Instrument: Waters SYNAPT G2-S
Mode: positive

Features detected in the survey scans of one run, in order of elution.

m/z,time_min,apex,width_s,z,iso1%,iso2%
273.132,10.97,2.4e2,28,-,-,-
122.072,10.97,2.2e2,44,-,-,-
244.123,10.97,2.0e2,67,-,-,-
125.071,11.05,6.1e2,120,-,-,-
650.846,11.05,4.2e2,43,-,-,-
206.885,11.05,3.8e2,83,-,-,-
108.949,11.05,2.7e2,52,-,-,-
126.086,11.05,2.6e2,67,-,-,-
640.822,11.05,2.5e2,84,-,-,-
185.116,11.11,5.5e2,52,-,-,-
153.103,11.11,5.0e2,75,-,-,-
698.769,11.11,4.1e2,21,-,-,-
167.078,11.11,3.8e2,56,-,-,-
498.900,11.11,3.7e2,128,-,-,-
401.140,11.11,2.9e2,124,-,-,-
302.078,11.11,2.4e2,64,-,-,-
165.048,11.11,1.5e2,36,-,-,-
255.121,11.19,4.9e2,67,-,-,-
178.098,11.19,3.2e2,100,-,-,-
750.772,11.19,3.1e2,39,-,-,-
367.152,11.19,2.9e2,23,-,-,-
558.097,11.19,2.4e2,21,-,-,-
333.146,11.19,2.2e2,33,-,-,-
370.866,11.19,2.0e2,28,-,-,-
173.107,11.19,1.9e2,31,-,-,-
299.181,11.19,1.9e2,47,-,-,-
177.139,11.19,1.7e2,23,-,-,-
405.174,11.24,7.6e2,21,-,-,-
310.916,11.24,3.0e2,32,-,-,-
172.096,11.24,2.7e2,31,-,-,-
520.818,11.24,2.5e2,88,-,-,-
448.887,11.24,2.4e2,52,-,-,-
199.096,11.24,2.3e2,28,-,-,-
845.699,11.24,2.3e2,67,-,-,-
159.093,11.24,2.1e2,36,-,-,-
130.066,11.32,4.9e2,148,-,-,-
557.099,11.32,3.3e2,20,-,-,-
343.171,11.32,2.8e2,98,-,-,-
509.197,11.32,2.7e2,68,-,-,-
134.097,11.32,2.6e2,59,-,-,-
609.261,11.32,2.4e2,72,-,-,-
205.145,11.32,2.0e2,68,-,-,-
632.780,11.32,1.7e2,32,-,-,-
677.438,11.38,1.2e3,16,-,-,-
292.075,11.38,3.0e2,75,-,-,-
549.196,11.38,3.0e2,47,-,-,-
396.875,11.38,2.9e2,23,-,-,-
299.147,11.38,2.8e2,28,-,-,-
162.126,11.38,2.5e2,28,-,-,-
834.750,11.44,3.3e2,41,-,-,-
155.118,11.44,2.6e2,36,-,-,-
606.783,11.44,2.4e2,23,-,-,-
164.107,11.44,2.3e2,31,-,-,-
152.082,11.44,2.3e2,62,-,-,-
169.134,11.44,1.8e2,47,-,-,-
650.851,11.51,4.4e2,43,-,-,-
177.114,11.51,4.3e2,212,-,-,-
249.049,11.51,3.9e2,71,-,-,-
292.070,11.51,3.2e2,68,-,-,-
318.120,11.51,3.0e2,28,-,-,-
132.080,11.51,2.9e2,52,-,-,-
218.131,11.51,2.8e2,47,-,-,-
261.073,11.51,2.2e2,60,-,-,-
317.049,11.51,1.7e2,36,-,-,-
666.828,11.57,5.0e2,24,-,-,-
802.795,11.57,3.6e2,56,-,-,-
504.844,11.57,2.4e2,28,-,-,-
121.077,11.57,2.4e2,32,-,-,-
377.180,11.57,1.9e2,47,-,-,-
257.137,11.65,1.0e3,91,-,-,-
329.192,11.65,3.2e2,39,-,-,-
377.210,11.65,2.9e2,75,-,-,-
251.046,11.65,2.6e2,59,-,-,-
350.268,11.65,2.5e2,28,-,-,-
204.149,11.65,2.5e2,79,-,-,-
357.147,11.71,7.5e2,20,-,-,-
289.068,11.71,5.6e2,154,-,-,-
280.097,11.71,3.6e2,59,-,-,-
734.801,11.71,3.3e2,49,-,-,-
154.098,11.71,2.9e2,43,-,-,-
229.105,11.71,2.7e2,104,-,-,-
786.824,11.71,2.6e2,95,-,-,-
179.128,11.71,2.1e2,21,-,-,-
316.181,11.71,1.6e2,60,-,-,-
138.103,11.79,1.2e3,120,-,-,-
149.108,11.79,4.5e2,238,-,-,-
337.105,11.79,4.5e2,111,-,-,-
389.094,11.79,4.0e2,28,-,-,-
126.111,11.79,3.7e2,92,-,-,-
533.218,11.79,3.0e2,20,-,-,-
329.229,11.79,2.7e2,60,-,-,-
195.121,11.79,2.5e2,32,-,-,-
378.125,11.79,2.2e2,75,-,-,-
520.818,11.79,2.2e2,36,-,-,-
356.191,11.79,1.9e2,41,-,-,-
209.141,11.79,1.7e2,32,-,-,-
226.159,11.84,5.4e2,103,-,-,-
148.112,11.84,3.0e2,115,-,-,-
845.701,11.84,2.5e2,36,-,-,-
489.192,11.84,2.4e2,47,-,-,-
327.381,11.84,2.0e2,47,-,-,-
779.146,11.90,9.4e2,20,1,64,73
373.120,11.90,6.2e2,77,-,-,-
191.118,11.90,2.7e2,24,-,-,-
221.162,11.90,2.6e2,49,-,-,-
639.261,11.90,2.0e2,36,-,-,-
357.113,11.90,1.6e2,31,-,-,-
111.067,11.90,1.6e2,36,-,-,-
184.112,11.98,3.3e2,56,-,-,-
165.139,11.98,3.2e2,96,-,-,-
400.217,11.98,3.1e2,106,-,-,-
178.097,11.98,3.0e2,31,-,-,-
817.663,11.98,2.7e2,32,-,-,-
760.216,11.98,2.2e2,16,-,-,-
247.166,11.98,1.8e2,24,-,-,-
139.123,12.03,5.4e2,59,-,-,-
189.052,12.03,2.5e2,115,-,-,-
350.253,12.03,2.5e2,23,-,-,-
380.899,12.03,2.5e2,56,-,-,-
125.108,12.11,2.1e3,226,-,-,-
494.806,12.11,4.7e2,52,-,-,-
163.123,12.11,4.0e2,175,-,-,-
175.134,12.11,3.3e2,20,-,-,-
414.216,12.11,3.0e2,87,-,-,-
445.162,12.11,2.9e2,56,-,-,-
259.153,12.11,2.7e2,31,-,-,-
118.065,12.11,2.6e2,72,-,-,-
258.139,12.11,2.2e2,39,-,-,-
145.106,12.11,1.9e2,87,-,-,-
269.137,12.11,1.7e2,31,-,-,-
798.700,12.11,1.6e2,31,-,-,-
353.082,12.11,1.4e2,49,-,-,-
123.092,12.17,1.8e3,240,-,-,-
150.128,12.17,3.9e2,151,-,-,-
334.097,12.17,3.8e2,59,-,-,-
305.156,12.17,3.5e2,47,-,-,-
207.111,12.17,3.5e2,179,-,-,-
120.082,12.17,2.6e2,72,-,-,-
289.156,12.17,2.5e2,49,-,-,-
653.285,12.17,2.4e2,47,-,-,-
232.170,12.17,2.2e2,67,-,-,-
250.179,12.17,2.1e2,15,-,-,-
207.096,12.17,2.0e2,28,-,-,-
831.680,12.17,2.0e2,24,-,-,-
313.236,12.17,1.9e2,36,-,-,-
558.094,12.17,1.9e2,16,-,-,-
275.890,12.17,1.6e2,16,-,-,-
546.824,12.25,6.5e2,39,-,-,-
382.315,12.25,5.1e2,100,1,34,-
350.257,12.25,3.1e2,64,-,-,-
134.097,12.25,2.9e2,72,-,-,-
752.780,12.25,2.3e2,35,-,-,-
138.055,12.25,2.1e2,47,-,-,-
684.797,12.25,1.7e2,28,-,-,-
194.129,12.31,4.2e2,100,-,-,-
150.092,12.31,2.8e2,75,-,-,-
177.138,12.31,2.5e2,72,-,-,-
155.118,12.31,2.4e2,72,-,-,-
217.144,12.31,2.0e2,28,-,-,-
192.150,12.31,1.8e2,36,-,-,-
160.098,12.31,1.6e2,31,-,-,-
375.215,12.36,1.6e3,36,-,-,-
260.897,12.36,6.5e2,123,-,-,-
139.098,12.36,5.1e2,260,-,-,-
177.114,12.36,4.9e2,56,-,-,-
161.107,12.36,3.7e2,75,-,-,-
175.086,12.36,3.4e2,31,-,-,-
792.768,12.36,2.8e2,39,-,-,-
761.578,12.36,2.7e2,23,-,-,-
782.721,12.36,2.3e2,36,-,-,-
402.818,12.36,2.0e2,23,-,-,-
126.093,12.36,1.5e2,44,-,-,-
315.177,12.44,6.8e2,111,-,-,-
283.225,12.44,3.7e2,83,-,-,-
347.127,12.44,3.6e2,64,-,-,-
240.003,12.44,2.9e2,83,-,-,-
719.518,12.44,2.9e2,20,-,-,-
127.087,12.44,2.6e2,108,-,-,-
665.296,12.44,2.5e2,36,-,-,-
216.922,12.44,2.3e2,39,-,-,-
549.194,12.44,2.3e2,47,-,-,-
179.154,12.44,1.9e2,41,-,-,-
333.094,12.50,1.1e3,198,-,-,-
150.103,12.50,8.5e2,231,-,-,-
595.233,12.50,3.2e2,39,-,-,-
124.076,12.50,3.2e2,75,-,-,-
787.580,12.50,3.1e2,28,-,-,-
562.789,12.50,2.9e2,24,-,-,-
761.565,12.50,2.9e2,31,-,-,-
683.798,12.50,2.3e2,44,-,-,-
682.804,12.58,5.9e2,31,-,-,-
153.114,12.58,4.9e2,104,-,-,-
766.752,12.58,4.6e2,52,-,-,-
630.782,12.58,4.5e2,111,2,51,-
356.191,12.58,3.0e2,44,-,-,-
206.129,12.58,2.7e2,36,-,-,-
156.082,12.58,2.1e2,23,-,-,-
257.099,12.58,1.9e2,28,-,-,-
421.231,12.58,1.7e2,47,-,-,-
164.119,12.63,6.7e2,76,-,-,-
147.092,12.63,4.0e2,119,-,-,-
231.124,12.63,3.4e2,31,-,-,-
581.271,12.63,3.2e2,56,-,-,-
714.745,12.63,3.1e2,79,-,-,-
167.118,12.63,3.1e2,167,-,-,-
612.184,12.63,3.1e2,21,-,-,-
742.358,12.63,2.3e2,15,-,-,-
395.877,12.63,2.3e2,56,-,-,-
533.220,12.63,2.2e2,24,-,-,-
536.794,12.63,2.1e2,59,-,-,-
111.092,12.71,9.2e2,226,-,-,-
614.808,12.71,6.5e2,36,-,-,-
136.113,12.71,5.8e2,76,-,-,-
564.194,12.71,5.1e2,23,-,-,-
280.095,12.71,4.0e2,51,-,-,-
772.360,12.71,4.0e2,23,-,-,-
318.125,12.71,3.9e2,87,-,-,-
206.887,12.71,3.5e2,36,-,-,-
498.900,12.71,2.7e2,44,-,-,-
845.694,12.71,2.5e2,36,-,-,-
611.291,12.71,2.4e2,16,-,-,-
337.234,12.71,2.3e2,67,-,-,-
336.130,12.71,2.3e2,28,-,-,-
121.077,12.71,2.0e2,47,-,-,-
303.105,12.77,4.4e2,60,-,-,-
231.099,12.77,3.3e2,28,-,-,-
150.977,12.77,2.7e2,88,-,-,-
430.240,12.77,2.7e2,36,-,-,-
305.099,12.77,2.2e2,35,-,-,-
684.315,12.77,2.1e2,20,-,-,-
705.512,12.77,1.8e2,23,-,-,-
137.108,12.83,1.1e3,223,-,-,-
347.132,12.83,5.0e2,47,-,-,-
297.240,12.83,3.4e2,92,-,-,-
164.144,12.83,2.7e2,67,-,-,-
415.153,12.83,2.6e2,20,-,-,-
166.951,12.83,2.2e2,91,-,-,-
190.134,12.90,3.9e2,231,-,-,-
103.076,12.90,3.7e2,41,-,-,-
329.230,12.90,3.0e2,28,-,-,-
445.166,12.90,2.3e2,64,-,-,-
483.177,12.96,7.6e2,28,-,-,-
152.119,12.96,6.4e2,44,-,-,-
354.284,12.96,6.3e2,98,-,-,-
467.204,12.96,5.2e2,28,-,-,-
179.118,12.96,3.5e2,92,-,-,-
376.259,12.96,2.6e2,83,-,-,-
191.116,12.96,2.4e2,44,-,-,-
461.138,12.96,2.1e2,24,-,-,-
180.113,13.04,4.4e2,67,-,-,-
141.102,13.04,4.1e2,64,-,-,-
149.072,13.04,1.7e2,28,-,-,-
377.120,13.10,1.1e3,88,-,-,-
162.103,13.10,9.4e2,88,-,-,-
177.114,13.10,5.8e2,28,-,-,-
136.087,13.10,5.6e2,40,-,-,-
166.110,13.10,3.9e2,39,-,-,-
179.130,13.10,3.4e2,59,-,-,-
165.048,13.10,3.4e2,52,-,-,-
202.134,13.10,2.3e2,80,-,-,-
122.071,13.10,1.9e2,39,-,-,-
273.167,13.18,1.8e3,243,-,-,-
107.061,13.18,9.8e2,20,-,-,-
110.072,13.18,9.8e2,67,-,-,-
381.109,13.18,6.0e2,43,-,-,-
331.207,13.18,4.7e2,28,-,-,-
191.130,13.18,3.9e2,80,-,-,-
375.213,13.23,2.1e3,243,-,-,-
290.075,13.23,1.0e3,28,-,-,-
360.243,13.23,9.8e2,15,-,-,-
139.915,13.23,8.6e2,25,-,-,-
109.077,13.23,8.0e2,144,-,-,-
463.877,13.23,7.9e2,15,-,-,-
168.113,13.23,3.9e2,25,-,-,-
549.193,13.23,3.4e2,15,-,-,-
725.295,13.23,2.3e2,28,-,-,-
178.159,13.23,2.2e2,31,-,-,-
494.808,13.29,1.3e3,17,-,-,-
276.871,13.29,1.1e3,17,-,-,-
562.794,13.29,9.6e2,20,-,-,-
464.858,13.29,8.8e2,20,-,-,-
426.822,13.29,8.7e2,20,-,-,-
178.122,13.29,8.7e2,17,-,-,-
421.144,13.29,7.7e2,17,-,-,-
824.716,13.29,7.1e2,12,-,-,-
290.848,13.29,6.5e2,20,-,-,-
341.266,13.29,5.0e2,17,-,-,-
193.133,13.29,4.6e2,36,-,-,-
259.916,13.29,4.3e2,36,-,-,-
783.747,13.29,3.6e2,20,-,-,-
192.124,13.29,3.3e2,36,-,-,-
302.079,13.29,3.0e2,33,-,-,-
259.118,13.29,2.7e2,20,-,-,-
189.114,13.37,1.4e3,28,-,-,-
216.924,13.37,1.2e3,24,-,-,-
125.071,13.37,1.0e3,17,-,-,-
137.072,13.37,5.7e2,24,-,-,-
258.862,13.51,1.1e3,20,-,-,-
133.064,13.51,1.1e3,25,-,-,-
225.911,13.51,1.1e3,20,-,-,-
113.941,13.51,9.0e2,41,-,-,-
132.955,13.51,6.0e2,24,-,-,-
120.081,13.51,2.7e2,36,-,-,-
197.916,13.57,1.6e3,28,-,-,-
115.979,13.57,8.2e2,24,-,-,-
290.859,13.57,6.2e2,28,-,-,-
139.963,13.57,6.2e2,33,-,-,-
221.894,13.57,5.5e2,24,-,-,-
127.980,13.57,4.1e2,47,-,-,-
111.969,13.65,1.4e3,36,-,-,-
140.988,13.65,4.7e2,28,-,-,-
265.866,13.65,3.1e2,41,-,-,-
279.864,13.70,1.4e3,28,-,-,-
219.899,13.70,1.1e3,36,-,-,-
116.975,13.70,9.9e2,32,-,-,-
246.863,13.70,7.4e2,44,-,-,-
186.956,13.70,6.1e2,28,-,-,-
155.960,13.70,5.5e2,24,-,-,-
185.893,13.70,5.1e2,28,-,-,-
168.918,13.70,4.1e2,35,-,-,-
137.947,13.70,3.5e2,16,-,-,-
408.790,13.70,3.5e2,35,-,-,-
201.865,13.70,2.8e2,44,-,-,-
159.968,13.70,2.6e2,43,-,-,-
143.983,13.70,2.1e2,28,-,-,-
326.867,13.70,2.1e2,43,-,-,-
221.163,13.70,1.9e2,28,-,-,-
172.977,13.76,2.2e3,39,-,-,-
201.888,13.76,2.0e3,36,-,-,-
275.888,13.76,1.8e3,31,-,-,-
135.993,13.76,1.3e3,31,-,-,-
213.923,13.76,1.1e3,55,-,-,-
218.867,13.76,9.7e2,39,-,-,-
392.814,13.76,8.4e2,31,-,-,-
217.859,13.76,7.5e2,41,-,-,-
192.922,13.76,6.6e2,55,-,-,-
196.410,13.76,6.3e2,20,-,-,-
348.886,13.76,5.2e2,31,-,-,-
187.405,13.76,5.1e2,15,-,-,-
104.959,13.76,4.8e2,23,-,-,-
115.939,13.76,4.0e2,55,-,-,-
297.834,13.76,3.4e2,36,-,-,-
409.758,13.76,3.3e2,24,-,-,-
130.008,13.76,2.8e2,31,-,-,-
308.859,13.76,2.1e2,28,-,-,-
172.410,13.76,2.1e2,31,-,-,-
146.953,13.76,1.9e2,39,-,-,-
101.940,13.84,1.6e3,31,-,-,-
303.884,13.84,1.4e3,31,-,-,-
411.757,13.84,1.2e3,35,1,34,-
197.909,13.84,1.2e3,31,-,-,-
276.884,13.84,1.2e3,31,-,-,-
191.933,13.84,8.1e2,55,-,-,-
172.862,13.84,7.8e2,43,-,-,-
177.902,13.84,7.2e2,35,-,-,-
453.785,13.84,7.2e2,24,-,-,-
201.956,13.84,6.8e2,39,-,-,-
149.956,13.84,5.9e2,23,-,-,-
396.791,13.84,5.5e2,35,-,-,-
193.932,13.84,5.0e2,36,-,-,-
136.463,13.84,4.9e2,20,-,-,-
240.391,13.84,4.9e2,31,-,-,-
171.419,13.84,4.4e2,16,-,-,-
301.887,13.84,3.8e2,16,-,-,-
156.967,13.84,3.4e2,39,-,-,-
211.934,13.84,3.0e2,35,-,-,-
138.983,13.84,2.9e2,21,-,-,-
291.861,13.84,2.8e2,43,-,-,-
185.928,13.84,2.8e2,55,-,-,-
233.877,13.84,2.8e2,40,-,-,-
361.819,13.84,2.6e2,44,-,-,-
189.946,13.84,2.1e2,44,-,-,-
247.893,13.90,1.7e3,51,-,-,-
124.957,13.90,1.4e3,51,-,-,-
234.862,13.90,1.0e3,35,-,-,-
222.959,13.90,7.8e2,43,-,-,-
322.889,13.90,6.0e2,31,-,-,-
321.887,13.90,5.2e2,20,-,-,-
192.934,13.90,3.9e2,16,-,-,-
210.930,13.90,3.6e2,28,-,-,-
166.934,13.90,3.2e2,52,-,-,-
295.836,13.90,2.8e2,36,-,-,-
293.855,13.90,2.6e2,31,-,-,-
369.834,13.90,2.5e2,21,-,-,-
195.932,13.90,2.3e2,44,-,-,-
165.924,13.90,2.1e2,31,-,-,-
131.951,13.97,2.2e3,47,-,-,-
145.930,13.97,1.4e3,44,-,-,-
227.883,13.97,6.1e2,28,-,-,-
273.890,13.97,5.5e2,20,-,-,-
169.933,13.97,5.1e2,39,-,-,-
246.895,13.97,4.3e2,23,-,-,-
173.982,13.97,4.0e2,35,-,-,-
110.961,13.97,3.3e2,70,-,-,-
124.977,13.97,2.7e2,43,-,-,-
280.096,13.97,2.4e2,32,-,-,-
227.945,13.97,2.0e2,28,-,-,-
425.780,13.97,1.9e2,36,-,-,-
196.913,14.03,1.8e3,55,-,-,-
210.940,14.03,5.8e2,16,-,-,-
